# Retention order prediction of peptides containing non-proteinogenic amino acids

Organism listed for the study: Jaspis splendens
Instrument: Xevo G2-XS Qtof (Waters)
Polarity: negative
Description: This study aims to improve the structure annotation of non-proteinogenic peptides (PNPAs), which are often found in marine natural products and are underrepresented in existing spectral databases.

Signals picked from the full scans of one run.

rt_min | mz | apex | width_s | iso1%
0.05 | 102.954 | 2.7e2 | 1 | -
0.09 | 146.940 | 3.7e2 | 1 | -
0.09 | 145.935 | 2.5e2 | 3 | -
0.09 | 146.934 | 3.6e2 | 1 | -
0.09 | 207.930 | 2.5e2 | 1 | -
0.10 | 235.930 | 3.3e2 | 1 | -
0.10 | 102.953 | 3.2e2 | 0 | -
0.11 | 102.946 | 3.5e2 | 1 | -
0.12 | 146.939 | 2.6e2 | 1 | -
0.12 | 102.950 | 3.3e2 | 1 | -
0.12 | 145.929 | 3.6e2 | 1 | -
0.13 | 101.941 | 2.9e2 | 1 | -
0.14 | 235.931 | 2.5e2 | 1 | -
0.15 | 145.926 | 2.4e2 | 1 | -
0.16 | 145.932 | 3.8e2 | 2 | -
0.17 | 235.935 | 2.5e2 | 1 | -
0.18 | 102.948 | 4.4e2 | 3 | -
0.18 | 101.939 | 2.6e2 | 1 | -
0.22 | 145.935 | 2.8e2 | 1 | -
0.22 | 146.943 | 4.1e2 | 1 | -
0.22 | 145.930 | 3.7e2 | 2 | -
0.23 | 146.937 | 3.3e2 | 2 | -
0.24 | 102.952 | 2.5e2 | 1 | -
0.25 | 102.950 | 3.6e2 | 0 | -
0.25 | 145.933 | 2.6e2 | 1 | -
0.26 | 235.931 | 2.8e2 | 1 | -
0.28 | 101.939 | 2.5e2 | 2 | -
0.28 | 145.934 | 3.1e2 | 1 | -
0.29 | 101.943 | 3.1e2 | 1 | -
0.30 | 145.926 | 2.8e2 | 1 | -
0.32 | 102.951 | 2.6e2 | 1 | -
0.32 | 146.937 | 3.1e2 | 2 | -
0.33 | 235.926 | 3.5e2 | 1 | -
0.34 | 145.928 | 3.0e2 | 1 | -
0.35 | 102.948 | 3.7e2 | 2 | -
0.35 | 145.932 | 4.9e2 | 1 | -
0.38 | 145.929 | 2.9e2 | 0 | -
0.39 | 146.939 | 2.5e2 | 1 | -
0.39 | 235.925 | 2.7e2 | 1 | -
0.41 | 102.949 | 3.2e2 | 1 | -
0.42 | 145.931 | 4.4e2 | 1 | -
0.42 | 102.947 | 2.6e2 | 1 | -
0.43 | 145.927 | 2.6e2 | 1 | -
0.45 | 102.950 | 2.6e2 | 1 | -
0.45 | 146.938 | 2.6e2 | 2 | -
0.47 | 145.930 | 4.2e2 | 3 | -
0.48 | 146.943 | 3.7e2 | 1 | -
0.49 | 102.950 | 2.7e2 | 2 | -
0.50 | 146.943 | 2.6e2 | 1 | -
0.51 | 102.946 | 2.3e2 | 1 | -
0.53 | 101.944 | 2.6e2 | 2 | -
0.56 | 102.947 | 3.8e2 | 1 | -
0.56 | 146.939 | 3.0e2 | 3 | -
0.58 | 145.935 | 2.4e2 | 1 | -
0.59 | 146.936 | 2.7e2 | 1 | -
0.60 | 102.949 | 3.2e2 | 1 | -
0.63 | 101.941 | 3.6e2 | 1 | -
0.64 | 145.931 | 4.8e2 | 4 | -
0.64 | 235.927 | 2.9e2 | 1 | -
0.65 | 145.937 | 2.6e2 | 1 | -
0.68 | 146.943 | 3.2e2 | 1 | -
0.69 | 146.938 | 2.9e2 | 3 | -
0.70 | 266.950 | 4.4e2 | 1 | -
0.70 | 145.932 | 2.8e2 | 1 | -
0.70 | 238.952 | 4.2e2 | 1 | -
0.71 | 146.936 | 2.4e2 | 1 | -
0.71 | 145.928 | 3.4e2 | 0 | -
0.72 | 158.978 | 4.8e2 | 1 | -
0.72 | 246.957 | 2.4e2 | 1 | -
0.72 | 158.987 | 2.5e2 | 1 | -
0.72 | 174.964 | 2.9e2 | 1 | -
0.72 | 174.950 | 4.5e2 | 1 | -
0.72 | 272.959 | 2.8e2 | 1 | 30
0.72 | 288.928 | 2.4e2 | 1 | -
0.73 | 288.941 | 5.3e2 | 1 | -
0.73 | 114.991 | 3.0e2 | 2 | -
0.74 | 304.915 | 4.1e2 | 1 | -
0.74 | 130.967 | 3.5e2 | 2 | -
0.74 | 114.987 | 2.7e2 | 1 | -
0.75 | 288.935 | 5.2e2 | 1 | -
0.75 | 134.986 | 3.7e2 | 1 | -
0.76 | 146.937 | 2.9e2 | 1 | -
0.76 | 145.930 | 3.5e2 | 1 | -
0.77 | 145.937 | 3.4e2 | 1 | -
0.77 | 146.943 | 2.6e2 | 1 | -
0.77 | 326.902 | 3.7e2 | 1 | -
0.78 | 672.855 | 6.7e2 | 0 | -
0.78 | 724.890 | 2.8e2 | 1 | -
0.78 | 740.837 | 5.2e2 | 2 | -
0.78 | 808.827 | 3.9e2 | 1 | 24
0.78 | 876.828 | 3.4e2 | 1 | -
0.78 | 704.830 | 3.4e2 | 1 | -
0.78 | 656.895 | 2.9e2 | 1 | -
0.78 | 824.825 | 4.5e2 | 1 | -
0.78 | 394.884 | 3.0e2 | 1 | -
0.78 | 892.780 | 2.7e2 | 0 | -
0.78 | 808.846 | 5.3e2 | 1 | 18
0.78 | 656.885 | 4.5e2 | 1 | -
0.78 | 960.782 | 3.9e2 | 1 | -
0.78 | 892.813 | 3.3e2 | 1 | -
0.79 | 824.798 | 4.8e2 | 2 | -
0.79 | 908.785 | 4.2e2 | 1 | -
0.79 | 1164.751 | 3.1e2 | 1 | -
0.79 | 537.891 | 2.4e2 | 1 | -
0.79 | 892.800 | 3.4e2 | 0 | -
0.79 | 113.989 | 2.9e2 | 1 | -
0.79 | 876.806 | 2.4e2 | 1 | -
0.79 | 552.845 | 4.9e2 | 1 | -
0.79 | 740.863 | 3.3e2 | 1 | -
0.79 | 842.784 | 3.2e2 | 2 | -
0.79 | 856.763 | 4.8e2 | 2 | -
0.79 | 804.754 | 3.0e2 | 2 | -
0.79 | 1044.736 | 2.6e2 | 1 | -
0.79 | 1128.708 | 2.5e2 | 2 | 35
0.80 | 652.788 | 3.3e2 | 1 | -
0.80 | 690.838 | 3.0e2 | 0 | -
0.80 | 1008.711 | 2.9e2 | 1 | -
0.80 | 334.924 | 2.5e2 | 1 | -
0.80 | 858.736 | 2.5e2 | 1 | -
0.80 | 856.748 | 6.3e2 | 1 | -
0.80 | 568.825 | 4.1e2 | 1 | -
0.80 | 1060.714 | 3.8e2 | 1 | -
0.80 | 588.921 | 3.6e2 | 1 | -
0.80 | 790.770 | 2.8e2 | 2 | -
0.80 | 402.903 | 2.6e2 | 1 | -
0.80 | 924.739 | 5.7e2 | 1 | -
0.80 | 672.849 | 5.0e2 | 2 | -
0.80 | 584.822 | 3.2e2 | 1 | -
0.80 | 992.718 | 3.1e2 | 1 | -
0.80 | 128.959 | 2.8e2 | 1 | -
0.80 | 280.912 | 2.7e2 | 2 | -
0.80 | 178.982 | 2.6e2 | 1 | -
0.80 | 348.892 | 6.2e2 | 1 | -
0.80 | 584.808 | 3.2e2 | 1 | -
0.80 | 1008.721 | 2.4e2 | 1 | -
0.80 | 500.844 | 5.4e2 | 1 | -
0.80 | 196.948 | 4.1e2 | 2 | -
0.80 | 840.800 | 3.7e2 | 1 | -
0.80 | 1078.718 | 2.8e2 | 1 | -
0.80 | 976.757 | 2.6e2 | 1 | -
0.80 | 145.934 | 6.0e2 | 1 | -
0.80 | 788.789 | 4.5e2 | 1 | -
0.80 | 704.798 | 3.9e2 | 1 | -
0.80 | 190.930 | 3.0e2 | 3 | -
0.80 | 206.977 | 2.9e2 | 1 | -
0.80 | 872.720 | 2.4e2 | 1 | -
0.81 | 1076.678 | 3.9e2 | 1 | -
0.81 | 940.726 | 3.4e2 | 1 | -
0.81 | 554.862 | 3.2e2 | 1 | -
0.81 | 892.777 | 3.1e2 | 1 | -
0.81 | 736.751 | 2.9e2 | 1 | -
0.81 | 720.782 | 3.8e2 | 1 | -
0.81 | 706.818 | 2.4e2 | 2 | -
0.81 | 568.822 | 3.7e2 | 1 | -
0.81 | 1212.675 | 2.6e2 | 2 | -
0.81 | 824.813 | 5.5e2 | 2 | -
0.81 | 400.925 | 4.9e2 | 1 | -
0.81 | 740.857 | 4.1e2 | 1 | -
0.82 | 468.884 | 6.8e2 | 1 | -
0.82 | 145.931 | 4.6e2 | 2 | -
0.82 | 206.973 | 3.0e2 | 1 | -
0.83 | 406.862 | 2.4e2 | 1 | -
0.83 | 322.893 | 2.5e2 | 2 | -
0.83 | 382.866 | 2.3e2 | 1 | -
0.84 | 233.921 | 2.8e2 | 1 | -
0.84 | 618.754 | 2.5e2 | 3 | -
0.84 | 422.853 | 3.0e2 | 1 | -
0.84 | 670.702 | 2.6e2 | 1 | -
0.84 | 174.958 | 2.8e2 | 1 | -
0.84 | 431.828 | 2.7e2 | 1 | -
0.85 | 421.843 | 3.0e2 | 1 | -
0.85 | 414.815 | 5.2e2 | 1 | -
0.85 | 477.807 | 3.5e2 | 1 | -
0.85 | 322.902 | 3.2e2 | 1 | -
0.85 | 558.791 | 5.3e2 | 1 | 59
0.85 | 155.947 | 3.9e2 | 1 | -
0.85 | 354.870 | 3.7e2 | 1 | -
0.85 | 630.756 | 3.3e2 | 0 | -
0.85 | 618.762 | 3.0e2 | 1 | -
0.85 | 420.868 | 2.7e2 | 1 | -
0.85 | 173.959 | 5.6e2 | 2 | -
0.85 | 629.752 | 4.8e2 | 2 | -
0.85 | 432.836 | 4.3e2 | 2 | -
0.85 | 631.740 | 2.9e2 | 1 | -
0.85 | 671.700 | 2.5e2 | 1 | -
0.86 | 480.813 | 5.0e2 | 2 | -
0.86 | 628.772 | 4.2e2 | 1 | -
0.86 | 670.710 | 6.2e2 | 1 | -
0.86 | 174.956 | 5.0e2 | 1 | -
0.86 | 353.873 | 4.3e2 | 1 | -
0.86 | 750.687 | 2.4e2 | 1 | -
0.86 | 310.915 | 5.4e2 | 1 | -
0.86 | 274.880 | 4.0e2 | 1 | -
0.86 | 300.904 | 3.9e2 | 1 | -
0.86 | 477.814 | 3.4e2 | 2 | -
0.86 | 414.840 | 2.5e2 | 2 | -
0.86 | 420.853 | 6.4e2 | 1 | -
0.86 | 174.959 | 5.5e2 | 1 | -
0.86 | 371.868 | 4.1e2 | 1 | -
0.86 | 493.806 | 3.2e2 | 1 | -
0.87 | 399.835 | 6.1e2 | 2 | -
0.87 | 551.768 | 5.7e2 | 1 | -
0.87 | 537.782 | 5.2e2 | 1 | -
0.87 | 630.741 | 4.3e2 | 3 | -
0.87 | 748.680 | 3.3e2 | 2 | -
0.87 | 312.906 | 2.4e2 | 1 | -
0.87 | 414.826 | 6.0e2 | 1 | 22
0.87 | 491.793 | 4.9e2 | 1 | -
0.87 | 551.791 | 4.4e2 | 1 | -
0.87 | 432.831 | 4.0e2 | 1 | -
0.87 | 490.820 | 5.9e2 | 1 | -
0.87 | 558.806 | 3.6e2 | 1 | -
0.88 | 353.860 | 6.2e2 | 1 | -
0.88 | 399.830 | 3.3e2 | 1 | -
0.88 | 174.953 | 2.8e2 | 1 | -
0.88 | 550.753 | 2.7e2 | 1 | -
0.88 | 234.927 | 4.2e2 | 1 | -
0.88 | 173.960 | 2.6e2 | 1 | -
0.89 | 293.884 | 4.1e2 | 1 | -
0.89 | 346.884 | 2.7e2 | 1 | -
0.89 | 160.840 | 3.4e2 | 1 | -
0.90 | 372.871 | 2.4e2 | 1 | -
0.90 | 294.888 | 3.1e2 | 1 | -
0.90 | 185.874 | 3.0e2 | 1 | -
0.90 | 199.799 | 4.1e2 | 1 | -
0.91 | 490.807 | 3.0e2 | 1 | -
0.92 | 129.018 | 5.0e2 | 2 | -
0.92 | 283.940 | 2.6e2 | 1 | -
0.92 | 172.953 | 5.9e2 | 1 | -
0.92 | 172.963 | 3.8e2 | 1 | -
0.93 | 201.802 | 2.4e2 | 1 | -
0.93 | 199.799 | 3.1e2 | 1 | -
0.93 | 177.044 | 2.5e2 | 1 | -
0.93 | 195.807 | 5.7e2 | 1 | -
0.95 | 259.015 | 4.9e2 | 1 | -
0.95 | 196.056 | 3.6e2 | 1 | -
0.95 | 425.036 | 5.5e2 | 1 | -
0.95 | 390.059 | 4.0e2 | 2 | -
0.95 | 129.021 | 3.1e2 | 2 | -
0.95 | 106.962 | 2.8e2 | 1 | -
0.95 | 585.115 | 2.3e2 | 1 | -
0.95 | 487.980 | 4.3e2 | 1 | -
0.95 | 488.991 | 4.0e2 | 1 | -
0.96 | 195.064 | 4.1e2 | 1 | -
0.96 | 195.992 | 2.3e2 | 1 | -
0.96 | 195.031 | 4.8e2 | 2 | -
0.96 | 211.997 | 4.4e2 | 1 | -
0.96 | 308.963 | 3.0e2 | 1 | -
0.96 | 739.079 | 2.4e2 | 1 | -
0.97 | 402.937 | 4.9e2 | 1 | -
0.97 | 801.004 | 4.6e2 | 2 | -
0.97 | 241.007 | 4.1e2 | 1 | -
0.97 | 800.982 | 2.9e2 | 1 | -
0.97 | 195.995 | 2.5e2 | 1 | -
0.97 | 718.061 | 5.4e2 | 1 | -
0.97 | 374.021 | 4.7e2 | 1 | -
0.97 | 129.015 | 3.0e2 | 2 | -
0.97 | 410.936 | 2.8e2 | 1 | -
0.97 | 586.102 | 6.8e2 | 1 | -
0.97 | 741.042 | 3.5e2 | 2 | -
0.98 | 1129.998 | 2.9e2 | 2 | -
0.98 | 488.985 | 2.5e2 | 1 | -
0.98 | 251.494 | 3.4e2 | 1 | -
0.98 | 750.108 | 2.9e2 | 2 | -
0.98 | 96.966 | 4.3e2 | 1 | -
0.98 | 1128.990 | 3.5e2 | 1 | -
0.99 | 586.090 | 6.3e2 | 1 | -
0.99 | 740.038 | 5.4e2 | 1 | -
0.99 | 306.953 | 3.1e2 | 1 | -
0.99 | 161.991 | 3.0e2 | 1 | -
0.99 | 275.008 | 2.8e2 | 1 | -
0.99 | 410.943 | 2.7e2 | 1 | -
0.99 | 741.025 | 3.2e2 | 1 | -
0.99 | 424.042 | 4.2e2 | 1 | -
0.99 | 362.028 | 3.7e2 | 1 | -
0.99 | 435.058 | 3.5e2 | 1 | -
0.99 | 1131.009 | 3.2e2 | 1 | -
0.99 | 456.966 | 3.2e2 | 1 | -
0.99 | 195.036 | 3.1e2 | 1 | -
0.99 | 762.122 | 5.4e2 | 2 | 32
0.99 | 457.952 | 3.8e2 | 1 | -
0.99 | 211.981 | 2.8e2 | 1 | -
0.99 | 780.074 | 2.8e2 | 2 | 64
0.99 | 248.850 | 2.8e2 | 2 | -
1.00 | 227.010 | 6.7e2 | 1 | -
1.00 | 243.015 | 3.3e2 | 1 | -
1.00 | 482.901 | 2.6e2 | 1 | -
1.00 | 402.932 | 3.3e2 | 1 | -
1.00 | 482.889 | 3.1e2 | 1 | -
1.00 | 741.041 | 2.4e2 | 1 | -
1.00 | 755.002 | 2.4e2 | 1 | -
1.00 | 780.060 | 5.8e2 | 1 | -
1.00 | 762.136 | 2.6e2 | 1 | -
1.01 | 739.036 | 6.6e2 | 1 | -
1.01 | 456.959 | 2.8e2 | 1 | -
1.01 | 739.046 | 6.5e2 | 1 | -
1.01 | 456.954 | 2.9e2 | 1 | -
1.02 | 195.047 | 4.0e2 | 1 | -
1.02 | 96.956 | 2.9e2 | 1 | -
1.02 | 274.990 | 2.3e2 | 1 | -
1.03 | 227.004 | 2.4e2 | 1 | -
1.03 | 211.987 | 2.6e2 | 2 | -
1.04 | 360.014 | 6.1e2 | 1 | -
1.04 | 426.029 | 4.0e2 | 2 | -
1.05 | 425.033 | 2.5e2 | 1 | -
1.05 | 360.046 | 3.3e2 | 3 | 29
1.08 | 195.055 | 4.9e2 | 3 | -
1.08 | 195.047 | 4.9e2 | 2 | -
1.08 | 359.024 | 3.8e2 | 1 | -
1.08 | 426.040 | 2.5e2 | 1 | -
1.09 | 425.035 | 4.3e2 | 1 | -
1.10 | 306.964 | 3.8e2 | 1 | -
1.11 | 360.014 | 2.6e2 | 1 | -
1.11 | 426.027 | 2.5e2 | 1 | -
1.11 | 360.022 | 5.0e2 | 2 | -
1.11 | 425.038 | 3.3e2 | 2 | 40
1.11 | 359.045 | 3.1e2 | 1 | -
1.12 | 195.048 | 4.5e2 | 2 | -
1.13 | 360.029 | 6.0e2 | 1 | -
1.13 | 425.034 | 2.4e2 | 1 | -
1.15 | 195.051 | 2.9e2 | 1 | -
1.16 | 360.020 | 3.3e2 | 1 | -
1.16 | 102.950 | 3.1e2 | 0 | -
1.16 | 145.930 | 3.3e2 | 2 | -
1.16 | 360.034 | 2.9e2 | 1 | -
1.17 | 101.944 | 2.5e2 | 1 | -
1.17 | 145.928 | 3.5e2 | 1 | -
1.18 | 195.053 | 3.0e2 | 1 | -
1.18 | 146.941 | 2.6e2 | 1 | -
1.18 | 360.029 | 5.2e2 | 1 | -
1.18 | 306.958 | 3.1e2 | 1 | -
1.20 | 426.036 | 2.4e2 | 1 | -
1.20 | 359.022 | 2.4e2 | 1 | -
1.21 | 195.052 | 3.0e2 | 1 | -
1.21 | 101.939 | 2.6e2 | 1 | -
1.21 | 145.933 | 4.6e2 | 2 | -
1.21 | 359.025 | 3.1e2 | 1 | -
1.22 | 235.925 | 2.5e2 | 0 | -
1.22 | 306.959 | 2.9e2 | 1 | -
1.23 | 360.029 | 3.3e2 | 1 | -
1.25 | 359.022 | 2.7e2 | 1 | -
1.25 | 360.020 | 3.4e2 | 1 | -
1.25 | 425.036 | 2.8e2 | 3 | -
1.25 | 306.970 | 3.4e2 | 1 | -
1.26 | 359.036 | 6.2e2 | 1 | -
1.26 | 426.034 | 3.1e2 | 1 | -
1.27 | 145.937 | 2.4e2 | 1 | -
1.28 | 116.927 | 2.7e2 | 1 | -
1.28 | 360.027 | 4.4e2 | 2 | -
1.28 | 359.026 | 5.3e2 | 3 | -
1.29 | 425.041 | 3.1e2 | 1 | -
1.29 | 306.958 | 3.2e2 | 1 | -
1.29 | 235.923 | 2.9e2 | 1 | -
1.29 | 146.939 | 2.5e2 | 1 | -
1.30 | 306.970 | 3.1e2 | 1 | -
1.31 | 359.051 | 2.4e2 | 1 | -
1.31 | 306.963 | 6.3e2 | 3 | -
1.32 | 456.949 | 2.8e2 | 2 | -
1.32 | 425.041 | 2.4e2 | 1 | -
1.32 | 145.930 | 2.8e2 | 1 | -
1.33 | 251.494 | 3.1e2 | 0 | -
1.33 | 306.960 | 6.1e2 | 1 | -
1.33 | 360.015 | 3.3e2 | 1 | -
1.33 | 195.056 | 2.7e2 | 1 | -
1.36 | 145.929 | 4.1e2 | 1 | -
1.36 | 360.052 | 2.8e2 | 1 | -
1.38 | 251.498 | 4.7e2 | 1 | -
1.39 | 251.491 | 5.1e2 | 2 | -
1.39 | 241.000 | 3.5e2 | 1 | -
1.39 | 145.927 | 3.0e2 | 1 | -
1.40 | 361.030 | 2.4e2 | 2 | -
1.40 | 252.496 | 2.4e2 | 1 | -
1.40 | 410.939 | 2.5e2 | 0 | -
1.41 | 361.026 | 4.0e2 | 1 | -
1.41 | 241.002 | 4.4e2 | 1 | -
1.41 | 96.959 | 4.0e2 | 1 | -
1.41 | 456.963 | 3.0e2 | 1 | -
1.42 | 101.941 | 3.0e2 | 2 | -
1.43 | 96.957 | 5.2e2 | 1 | -
1.44 | 426.029 | 3.2e2 | 1 | -
1.45 | 241.000 | 4.7e2 | 1 | -
1.46 | 251.493 | 5.0e2 | 3 | -
1.47 | 769.962 | 4.8e2 | 1 | 30
1.47 | 425.038 | 2.5e2 | 2 | -
1.47 | 361.036 | 4.5e2 | 1 | -
1.47 | 769.988 | 5.9e2 | 1 | -
1.48 | 180.983 | 3.7e2 | 1 | -
1.48 | 428.958 | 2.6e2 | 0 | -
1.48 | 762.124 | 2.9e2 | 1 | -
1.48 | 717.062 | 4.3e2 | 2 | -
1.49 | 145.934 | 2.6e2 | 1 | -
1.49 | 762.117 | 4.0e2 | 1 | -
1.50 | 428.956 | 2.3e2 | 1 | -
1.50 | 226.878 | 2.6e2 | 1 | -
1.51 | 168.983 | 2.6e2 | 1 | -
1.51 | 361.046 | 3.5e2 | 1 | -
1.51 | 762.122 | 3.1e2 | 1 | -
1.51 | 717.068 | 5.7e2 | 1 | -
1.51 | 1130.000 | 3.6e2 | 1 | -
1.51 | 718.056 | 2.4e2 | 1 | -
